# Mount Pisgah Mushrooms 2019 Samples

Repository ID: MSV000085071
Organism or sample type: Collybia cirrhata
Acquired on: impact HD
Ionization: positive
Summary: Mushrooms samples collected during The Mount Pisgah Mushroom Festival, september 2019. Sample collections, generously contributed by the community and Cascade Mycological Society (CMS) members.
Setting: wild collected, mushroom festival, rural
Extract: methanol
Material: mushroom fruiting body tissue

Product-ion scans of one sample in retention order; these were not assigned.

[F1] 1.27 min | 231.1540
ions = [(72.0488, 999), (116.0441, 690), (86.0666, 456), (70.0328, 252), (216.0240, 111), (132.0770, 78), (73.0525, 44), (113.0331, 32), (117.0477, 24)]

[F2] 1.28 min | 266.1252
ions = [(84.9984, 999), (120.0546, 994), (105.0059, 303), (207.0480, 167), (136.0383, 129), (121.0593, 118), (144.0783, 98), (103.0267, 86), (266.1256, 81), (153.0768, 63), (93.0396, 62), (162.0454, 61), (86.0023, 60), (130.0408, 59), (72.0482, 52), (110.0428, 51), (70.0324, 43), (123.0200, 42), (84.0511, 42), (116.0439, 37), (179.0692, 36), (71.0358, 34), (154.0756, 32), (166.0675, 31), (86.0677, 30), (178.0288, 29), (119.0472, 29), (170.0392, 28), (176.0652, 27), (106.0103, 27), (158.0364, 27), (159.0412, 27), (151.0386, 26), (104.0262, 25), (77.0078, 25), (91.0238, 25)]

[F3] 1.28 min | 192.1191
ions = [(148.0888, 999), (192.1192, 733), (132.0559, 237), (133.0629, 139), (149.0934, 58), (176.0874, 58), (161.0987, 33), (174.1107, 31), (134.0681, 31), (177.0939, 31)]

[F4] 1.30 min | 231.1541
ions = [(72.0490, 999), (116.0444, 433), (86.0663, 365), (70.0331, 176), (216.0222, 113), (132.0767, 85), (73.0528, 44), (110.0435, 29), (113.0327, 27), (87.0718, 22)]

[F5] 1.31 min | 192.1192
ions = [(148.0893, 999), (192.1190, 818), (132.0563, 205), (133.0642, 200), (149.0930, 72), (176.0876, 69), (174.1076, 51), (177.0926, 34), (146.0732, 29), (105.0417, 22), (161.0991, 21)]

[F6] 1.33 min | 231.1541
ions = [(72.0491, 999), (116.0445, 426), (86.0667, 373), (70.0329, 192), (216.0230, 109), (132.0769, 63), (73.0517, 48), (134.0340, 28), (117.0473, 25), (149.0596, 25), (231.1570, 22)]

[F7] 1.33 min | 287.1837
ions = [(287.1837, 999), (183.1293, 761), (211.1262, 713), (228.1064, 345), (170.0600, 306), (110.0334, 185), (184.0770, 161), (116.0443, 92), (124.0501, 75), (212.1297, 69), (166.0648, 65), (144.0427, 63), (168.0798, 61), (184.1318, 59), (171.0683, 59), (142.0626, 58), (96.0523, 33), (229.1105, 33), (126.0658, 32), (106.0370, 31), (156.0805, 26), (243.1552, 25), (173.0713, 23), (111.0386, 22), (112.0483, 21), (100.0843, 21), (186.0907, 20), (152.0482, 19), (172.0746, 19), (84.0151, 17), (70.0348, 16), (97.0361, 15), (186.0548, 15)]

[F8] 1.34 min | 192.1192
ions = [(148.0891, 999), (192.1191, 707), (132.0557, 245), (133.0640, 212), (149.0915, 76), (176.0872, 66), (146.0739, 61), (174.1077, 43), (177.0936, 29), (161.0970, 29)]

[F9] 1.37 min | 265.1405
ions = [(120.0548, 999), (84.9984, 341), (72.0486, 130), (105.0067, 128), (158.0375, 127), (175.0674, 109), (130.0403, 105), (157.0541, 103), (70.0332, 88), (166.0657, 87), (103.0261, 85), (132.0199, 84), (121.0583, 65), (110.0448, 54), (136.0392, 49), (93.0393, 41), (144.0781, 39), (156.0539, 33), (207.0464, 31), (86.0030, 31), (79.0250, 28), (77.0062, 25), (95.0294, 24), (86.0662, 23), (123.0166, 22), (104.0265, 20)]

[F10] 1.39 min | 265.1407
ions = [(120.0552, 999), (84.9985, 375), (72.0488, 179), (158.0381, 152), (70.0334, 141), (175.0663, 140), (130.0404, 132), (157.0543, 122), (132.0218, 98), (105.0073, 95), (166.0643, 88), (121.0575, 85), (103.0263, 75), (116.0457, 51), (207.0451, 50), (110.0446, 39), (144.0793, 38), (136.0393, 33), (162.0719, 31), (162.0426, 26), (84.0506, 24), (86.0666, 24), (131.0260, 21)]

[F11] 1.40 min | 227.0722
ions = [(116.0442, 999), (86.0666, 467), (149.0598, 428), (184.0318, 413), (70.0327, 364), (170.9992, 295), (134.0355, 274), (148.0542, 248), (143.0029, 239), (108.0298, 233), (133.0280, 207), (167.0032, 162), (120.0531, 91), (105.0413, 83), (112.0851, 77), (84.0509, 74), (154.9848, 72), (110.0433, 70), (134.0714, 66), (78.0174, 62), (120.0212, 59), (213.0116, 57), (127.9777, 56), (72.0494, 55), (117.0448, 55), (121.0446, 52), (150.0621, 52), (152.0585, 52), (195.0056, 52), (157.1122, 51), (81.0386, 49), (111.0573, 49), (153.0118, 48), (190.9992, 48), (132.0521, 47), (96.0398, 46)]

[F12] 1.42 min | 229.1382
ions = [(149.0607, 999), (116.0444, 742), (134.0360, 563), (184.0325, 525), (171.0003, 501), (148.0519, 400), (143.0024, 350), (86.0657, 339), (108.0308, 295), (133.0270, 218), (70.0329, 191), (167.0052, 156), (110.0445, 141), (150.0644, 137), (172.9966, 119), (72.0486, 102), (186.0309, 102), (117.0302, 94), (105.0420, 71), (98.9464, 71), (135.0381, 71), (195.0043, 70), (127.9764, 69), (120.0538, 54), (153.0137, 52), (185.0350, 51), (121.0419, 51), (144.9989, 49), (103.0257, 48), (144.0060, 47), (151.9791, 46), (131.0621, 45), (141.0762, 45), (125.0442, 45), (109.0717, 42), (187.0667, 39)]

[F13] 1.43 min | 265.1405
ions = [(120.0548, 999), (84.9982, 340), (72.0489, 179), (105.0066, 132), (175.0656, 127), (130.0403, 106), (157.0531, 102), (70.0336, 97), (103.0264, 95), (158.0384, 84), (121.0574, 70), (132.0201, 46), (166.0658, 45), (116.0455, 42), (110.0448, 41), (162.0725, 31), (77.0073, 30), (136.0382, 27), (207.0444, 24), (93.0413, 23)]

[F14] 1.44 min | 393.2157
ions = [(309.1692, 999), (216.1057, 961), (230.1222, 846), (150.0690, 726), (198.0947, 383), (339.1817, 300), (307.1541, 281), (212.1112, 275), (357.1916, 234), (182.0977, 230), (355.1777, 211), (210.0954, 181), (310.1727, 178), (180.0817, 163), (164.0846, 137), (231.1526, 125), (217.1071, 118), (154.0635, 116), (116.0447, 110), (258.1188, 103), (263.1615, 100), (231.1270, 97), (120.0535, 83), (321.1689, 82), (72.0486, 82), (375.2038, 75), (159.0684, 70), (311.1817, 67), (114.0639, 66), (151.0708, 62), (127.0140, 58), (340.1827, 55), (168.0804, 55), (308.1566, 53), (97.0009, 52), (128.0819, 52)]

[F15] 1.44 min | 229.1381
ions = [(149.0604, 999), (116.0440, 600), (134.0353, 455), (170.9992, 401), (184.0320, 374), (108.0288, 274), (143.0036, 270), (86.0663, 217), (148.0531, 214), (117.0299, 170), (167.0037, 150), (133.0284, 143), (150.0651, 124), (186.0293, 110), (72.0491, 96), (121.0368, 86), (110.0421, 80), (185.0370, 77), (70.0330, 74), (127.9776, 74), (172.9984, 70), (169.0013, 63), (144.9993, 62), (135.0417, 57), (107.0222, 56), (106.0366, 52), (109.0329, 50), (102.0237, 47), (107.0591, 46), (91.0229, 44), (154.9990, 41), (116.0238, 40), (113.0093, 39), (105.0405, 38), (196.9970, 38), (168.0062, 37)]

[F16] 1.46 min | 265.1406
ions = [(120.0549, 999), (84.9984, 377), (72.0490, 216), (158.0382, 184), (157.0535, 173), (130.0402, 124), (103.0265, 113), (175.0664, 103), (105.0057, 98), (70.0332, 61), (132.0197, 60), (121.0586, 55), (166.0645, 54), (144.0791, 42), (116.0455, 35), (110.0447, 34), (207.0448, 31), (136.0374, 27), (162.0717, 23), (91.0246, 22), (93.0398, 22), (146.0382, 21)]

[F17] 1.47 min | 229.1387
ions = [(149.0600, 999), (134.0359, 644), (184.0332, 553), (116.0440, 528), (170.9993, 456), (133.0265, 448), (143.0019, 413), (148.0529, 379), (86.0667, 251), (70.0342, 168), (108.0288, 152), (150.0628, 141), (172.9947, 127), (110.0455, 118), (167.0065, 110), (117.0317, 107), (127.9783, 98), (117.0482, 95), (129.0775, 94), (186.0291, 93), (155.0040, 84), (118.0368, 83), (106.0369, 76), (84.0495, 75), (120.0541, 75), (172.0042, 71), (169.0031, 65), (119.0584, 65), (152.0021, 60), (135.0368, 59), (121.0395, 56), (142.0601, 53), (138.9814, 52), (184.0745, 52), (87.0706, 51), (98.9463, 51)]

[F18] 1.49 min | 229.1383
ions = [(184.0323, 999), (170.9993, 841), (149.0603, 830), (116.0440, 437), (148.0526, 399), (86.0668, 310), (143.0024, 308), (167.0058, 305), (134.0362, 272), (133.0277, 205), (172.9949, 183), (186.0296, 158), (150.0631, 141), (110.0444, 128), (117.0293, 122), (185.0381, 115), (108.0287, 107), (70.0339, 105), (213.0155, 104), (121.0404, 101), (195.0017, 94), (156.0547, 87), (169.0030, 85), (172.0023, 80), (211.0971, 65), (129.0731, 61), (111.0176, 55), (144.9972, 54), (142.0603, 52), (188.9901, 52), (159.0666, 52), (93.0399, 51), (96.0526, 50), (165.0718, 48), (147.0567, 46), (144.0037, 46)]

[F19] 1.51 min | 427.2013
ions = [(343.1552, 999), (150.0681, 710), (216.1060, 638), (425.2101, 459), (280.0475, 389), (198.0922, 363), (319.0929, 353), (166.0647, 305), (391.1835, 294), (110.0445, 250), (373.1650, 238), (262.0354, 218), (198.0719, 211), (136.0521, 191), (182.0989, 186), (120.0554, 178), (113.0438, 176), (180.0805, 172), (344.1592, 164), (72.0486, 163), (86.0655, 162), (236.0531, 157), (407.2015, 144), (408.1852, 141), (129.0778, 138), (244.0868, 138), (254.0681, 126), (154.0625, 120), (187.0872, 120), (173.0721, 117), (70.0341, 116), (157.1139, 109), (151.0209, 108), (215.1187, 105), (318.1123, 105), (263.0423, 103)]

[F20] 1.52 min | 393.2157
ions = [(230.1227, 999), (216.1058, 845), (309.1698, 785), (150.0688, 685), (307.1533, 315), (198.0938, 298), (212.1104, 296), (357.1932, 229), (310.1725, 219), (355.1776, 204), (164.0853, 183), (180.0824, 181), (339.1813, 169), (182.0980, 168), (210.0941, 163), (116.0443, 161), (120.0545, 142), (217.1077, 113), (231.1259, 109), (136.0520, 104), (86.0656, 103), (231.1546, 98), (159.0693, 94), (129.0765, 91), (263.1628, 85), (194.0984, 73), (258.1179, 73), (311.1834, 72), (291.1543, 69), (373.1870, 66), (84.0499, 66), (72.0494, 65), (114.0647, 64), (154.0626, 59), (242.0847, 56), (358.1931, 55)]

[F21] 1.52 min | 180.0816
ions = [(120.0551, 999), (103.0259, 457), (84.0500, 114), (91.0249, 105), (93.0397, 81), (121.0592, 67), (95.0201, 63), (104.0310, 57), (121.0391, 53), (77.0073, 43), (119.0479, 38), (105.0196, 30), (94.0408, 24), (131.9473, 23), (153.0767, 21)]

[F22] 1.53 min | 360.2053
ions = [(86.0669, 999), (129.0771, 605), (183.0949, 418), (197.1099, 366), (84.0502, 307), (215.1196, 261), (129.0408, 252), (116.0453, 236), (200.1098, 210), (299.1288, 203), (184.0345, 200), (96.9981, 191), (158.0721, 176), (84.9987, 162), (199.1600, 157), (84.0150, 147), (145.0253, 133), (247.1096, 132), (175.0932, 127), (186.0901, 123), (148.0531, 118), (172.1131, 113), (155.0058, 113), (156.0790, 112), (159.0703, 111), (209.0978, 111), (102.0647, 105), (70.0341, 104), (159.0879, 100), (358.2099, 100), (130.0256, 99), (150.0717, 94), (182.1080, 93), (164.0891, 91), (170.0769, 88), (227.0859, 87)]

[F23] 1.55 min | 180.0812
ions = [(120.0544, 999), (103.0266, 492), (91.0260, 129), (121.0396, 95), (84.0507, 86), (121.0566, 82), (77.0070, 81), (118.0399, 58), (93.0415, 49), (105.0150, 43), (95.0214, 39), (105.0399, 39), (104.0301, 30), (72.0485, 26), (136.9165, 24), (127.0176, 21)]

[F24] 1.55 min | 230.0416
ions = [(149.0610, 999), (134.0354, 563), (170.9999, 525), (184.0321, 511), (148.0522, 350), (143.0022, 314), (133.0278, 229), (167.0052, 213), (108.0283, 213), (172.9977, 170), (86.0672, 159), (110.0430, 128), (117.0304, 118), (186.0309, 98), (144.9988, 96), (150.0650, 92), (103.0291, 68), (118.0389, 61), (116.0459, 57), (195.0031, 54), (187.1023, 53), (157.0211, 52), (135.0318, 51), (169.0056, 50), (98.9471, 47), (185.0367, 46), (127.9776, 45), (135.0523, 44), (116.0240, 43), (131.0580, 42), (120.0528, 39), (172.0018, 37), (105.0311, 37), (119.0595, 37), (142.0323, 37), (175.0979, 37)]

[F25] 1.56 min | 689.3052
ions = [(425.2107, 999), (557.2584, 593), (689.3013, 403), (426.2132, 304), (558.2634, 177), (407.1976, 119), (521.2427, 99), (654.2853, 70), (280.0460, 63), (319.0903, 62), (490.2105, 62), (172.1256, 55), (653.2789, 55), (408.2065, 55), (671.2880, 51), (337.1039, 45), (408.1765, 44), (485.1936, 41), (409.1934, 40), (467.2253, 40), (254.0679, 38), (381.1691, 37), (373.1491, 35), (336.1299, 34), (457.2714, 34), (539.2385, 33), (133.0245, 32), (635.2667, 32), (672.2938, 32), (686.3776, 32), (318.1158, 31), (287.1768, 31), (369.1623, 30), (567.2401, 30), (622.0181, 29), (435.2089, 28)]

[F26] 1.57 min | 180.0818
ions = [(120.0547, 999), (103.0262, 737), (84.0498, 150), (91.0256, 120), (77.0077, 74), (121.0389, 62), (121.0569, 53), (122.0365, 42), (93.0368, 41), (105.0176, 39), (150.0699, 37), (67.0231, 34), (136.0521, 30), (72.0481, 27), (107.0263, 27)]

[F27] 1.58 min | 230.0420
ions = [(149.0609, 999), (134.0354, 619), (184.0313, 520), (170.9986, 414), (143.0027, 342), (148.0510, 333), (133.0266, 292), (108.0300, 236), (167.0070, 229), (110.0450, 173), (150.0648, 135), (186.0294, 106), (145.0011, 104), (169.0022, 103), (155.0031, 95), (195.0032, 95), (117.0308, 94), (172.9980, 93), (132.0307, 74), (86.0654, 72), (118.0385, 67), (98.9480, 63), (185.0337, 60), (132.0562, 59), (121.0399, 56), (83.0306, 50), (156.0549, 47), (103.0279, 42), (135.0377, 39), (105.0418, 37), (138.0677, 36), (84.9298, 34), (144.0153, 34), (120.0556, 34), (119.0242, 32), (159.0675, 32)]

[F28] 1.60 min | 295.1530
ions = [(136.0513, 999), (119.0228, 170), (91.0255, 157), (137.0545, 94), (110.0439, 68), (120.0557, 57), (252.1555, 52), (189.0537, 22), (86.0658, 22), (121.0394, 21), (92.0282, 21), (120.0262, 21)]

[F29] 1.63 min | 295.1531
ions = [(136.0514, 999), (119.0234, 213), (91.0247, 134), (252.1555, 69), (110.0437, 58), (120.0557, 50), (137.0551, 50), (189.0546, 40), (86.0670, 30), (120.0269, 23)]

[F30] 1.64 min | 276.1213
ions = [(188.0505, 999), (146.0371, 463), (144.0573, 197), (159.0689, 123), (189.0559, 106), (118.0387, 85), (147.0387, 75), (170.0375, 69), (120.0555, 55), (205.0825, 54), (145.0601, 53), (110.0443, 53), (130.0403, 52), (172.1097, 52), (132.0548, 41), (136.0534, 36), (143.0509, 36), (167.0494, 35), (169.0535, 32), (177.0725, 28), (72.0490, 27), (86.0665, 26), (144.0220, 24), (155.0378, 24), (84.0128, 24), (183.0949, 23), (158.0643, 22), (117.0433, 21), (239.0866, 21), (201.0441, 21), (103.0280, 20), (107.0569, 20), (142.0562, 20)]

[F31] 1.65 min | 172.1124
ions = [(172.1117, 999), (100.0844, 773), (84.9286, 112), (154.0656, 92), (101.0885, 90), (115.0299, 77), (80.9609, 66), (108.0281, 59), (113.0300, 52), (158.0361, 50), (132.0214, 46)]

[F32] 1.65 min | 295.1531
ions = [(136.0515, 999), (119.0233, 185), (91.0252, 168), (110.0446, 109), (252.1565, 83), (137.0543, 76), (120.0547, 41), (86.0676, 29)]

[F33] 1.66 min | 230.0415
ions = [(149.0607, 999), (134.0359, 593), (170.9993, 424), (184.0338, 371), (143.0016, 312), (148.0520, 310), (167.0048, 234), (133.0284, 231), (108.0292, 219), (110.0449, 130), (186.0306, 123), (172.9965, 116), (117.0321, 97), (127.9768, 75), (70.0328, 75), (118.0399, 71), (187.1032, 62), (185.0374, 56), (155.0023, 54), (172.0047, 53), (95.0313, 46), (130.0408, 46), (169.0070, 46), (84.0527, 44), (94.9987, 41), (109.0349, 40), (144.0192, 39), (211.0924, 38), (100.0466, 35), (105.0355, 35), (103.0276, 35), (135.0375, 34), (111.0531, 32), (160.9927, 31), (195.0021, 31), (86.0656, 30)]

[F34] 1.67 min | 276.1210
ions = [(188.0516, 999), (146.0366, 653), (170.0383, 155), (144.0571, 145), (159.0687, 109), (189.0542, 104), (132.0565, 95), (130.0403, 92), (118.0396, 73), (205.0763, 67), (86.0664, 64), (147.0385, 62), (110.0437, 56), (136.0503, 42), (103.0287, 41), (121.0435, 38), (187.0639, 35), (120.0565, 34), (109.0756, 30), (105.0406, 28), (185.0872, 28), (231.0670, 28), (274.1440, 26), (119.0578, 24), (193.0837, 24), (169.0617, 23), (239.1369, 23), (165.0716, 22), (108.0165, 22), (271.1476, 22), (81.0400, 22), (133.0649, 22), (208.1175, 22), (121.0774, 21), (160.0515, 21), (186.1051, 21)]

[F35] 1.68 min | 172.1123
ions = [(172.1130, 999), (100.0838, 800), (84.9295, 113), (101.0870, 81), (154.0644, 60), (121.0201, 56), (115.0282, 51), (130.0536, 45), (94.0394, 44)]

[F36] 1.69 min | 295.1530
ions = [(136.0518, 999), (110.0440, 169), (252.1554, 162), (119.0223, 152), (91.0246, 119), (137.0558, 48), (120.0557, 46), (86.0672, 38), (121.0390, 34), (237.1420, 32), (118.0390, 30), (83.0272, 28), (253.1631, 26), (120.0234, 21)]

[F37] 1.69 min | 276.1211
ions = [(188.0513, 999), (146.0369, 626), (144.0584, 150), (118.0397, 149), (159.0686, 133), (189.0548, 97), (130.0414, 86), (205.0816, 83), (132.0583, 68), (147.0413, 66), (110.0445, 64), (170.0386, 57), (86.0673, 54), (145.0567, 41), (91.0256, 38), (99.0274, 34), (105.0411, 31), (116.0433, 30), (135.0596, 29), (95.0563, 27), (143.0484, 27), (158.0673, 24), (188.9989, 24), (103.0269, 23), (190.0510, 23), (142.0404, 23), (138.0718, 23), (233.1355, 23), (128.0480, 23), (120.0541, 22), (115.0286, 21)]

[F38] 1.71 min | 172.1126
ions = [(172.1109, 999), (100.0839, 416), (84.9293, 66), (115.0255, 64), (108.0307, 52), (131.9774, 47), (101.0892, 43), (85.0330, 40), (131.0477, 37), (109.0358, 34), (70.0334, 33), (93.0153, 33)]

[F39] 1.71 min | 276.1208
ions = [(188.0508, 999), (146.0365, 472), (159.0696, 150), (144.0586, 108), (118.0392, 94), (132.0577, 72), (205.0782, 55), (189.0564, 51), (130.0400, 49), (170.0382, 46), (143.0489, 39), (147.0383, 37), (230.1178, 35), (171.0706, 30), (91.0247, 24), (142.0422, 22), (103.0253, 21), (120.0571, 20)]

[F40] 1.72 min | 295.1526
ions = [(136.0515, 999), (252.1550, 346), (110.0439, 324), (119.0236, 217), (91.0251, 95), (95.0303, 93), (129.0772, 52), (224.1363, 50), (120.0567, 45), (137.0545, 41), (92.0291, 37), (95.0557, 34), (237.1420, 31), (84.0528, 29), (139.0611, 28), (253.1431, 28), (176.0508, 27), (112.0622, 25), (118.0395, 23), (162.0179, 23), (93.0194, 22), (121.0367, 21)]
